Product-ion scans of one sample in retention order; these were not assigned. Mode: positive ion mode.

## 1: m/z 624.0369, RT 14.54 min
[622.031,1.00] | [540.007,0.17] | [477.988,0.07] | [558.017,0.06] | [393.970,0.06]

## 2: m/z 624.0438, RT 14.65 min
[622.035,1.00] | [540.011,0.18] | [558.021,0.07] | [624.040,0.06] | [477.993,0.05] | [475.997,0.05] | [393.977,0.04]

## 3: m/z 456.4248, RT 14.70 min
[456.424,1.00] | [209.139,0.08] | [448.476,0.08] | [305.105,0.08] | [175.075,0.07] | [441.402,0.07] | [184.893,0.07] | [284.823,0.07] |
[327.836,0.07] | [357.287,0.07]

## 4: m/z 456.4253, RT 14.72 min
[456.427,1.00] | [417.221,0.12] | [263.106,0.12] | [322.242,0.11] | [158.965,0.10] | [141.946,0.10] | [176.058,0.10] | [454.225,0.10] |
[305.109,0.09] | [163.059,0.09]

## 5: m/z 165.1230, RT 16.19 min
[124.094,1.00] | [93.062,0.12] | [148.114,0.11] | [147.097,0.11] | [149.079,0.10] | [125.093,0.10] | [109.048,0.09] | [106.072,0.09] |
[120.089,0.09] | [151.056,0.09]

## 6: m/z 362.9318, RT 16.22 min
[158.967,1.00] | [226.959,0.22] | [294.944,0.19] | [361.152,0.12] | [191.100,0.12] | [320.237,0.11] | [118.050,0.10] | [227.960,0.10] |
[259.242,0.10] | [251.132,0.10]

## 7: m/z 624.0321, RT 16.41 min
[622.029,1.00] | [540.005,0.11] | [477.988,0.06] | [558.015,0.04]

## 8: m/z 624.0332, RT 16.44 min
[622.029,1.00] | [540.005,0.14] | [477.989,0.05] | [558.015,0.05]

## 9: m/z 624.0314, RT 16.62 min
[622.028,1.00] | [540.004,0.12] | [477.988,0.05] | [558.014,0.05]

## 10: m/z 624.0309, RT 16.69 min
[622.028,1.00] | [540.004,0.10] | [477.987,0.05]

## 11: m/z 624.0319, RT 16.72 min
[622.028,1.00] | [540.004,0.11] | [477.987,0.04] | [558.015,0.04]

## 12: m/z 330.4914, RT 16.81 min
[190.872,1.00] | [226.893,0.49] | [208.883,0.44] | [172.862,0.40] | [202.871,0.32] | [264.872,0.26] | [218.864,0.24] | [200.866,0.23] |
[246.862,0.17] | [236.881,0.16]

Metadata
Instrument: maXis
Sample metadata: method: aqueous extract, maXis; run type: blank
Data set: Human dataset
Keywords: Human, Gastrointestinal tract
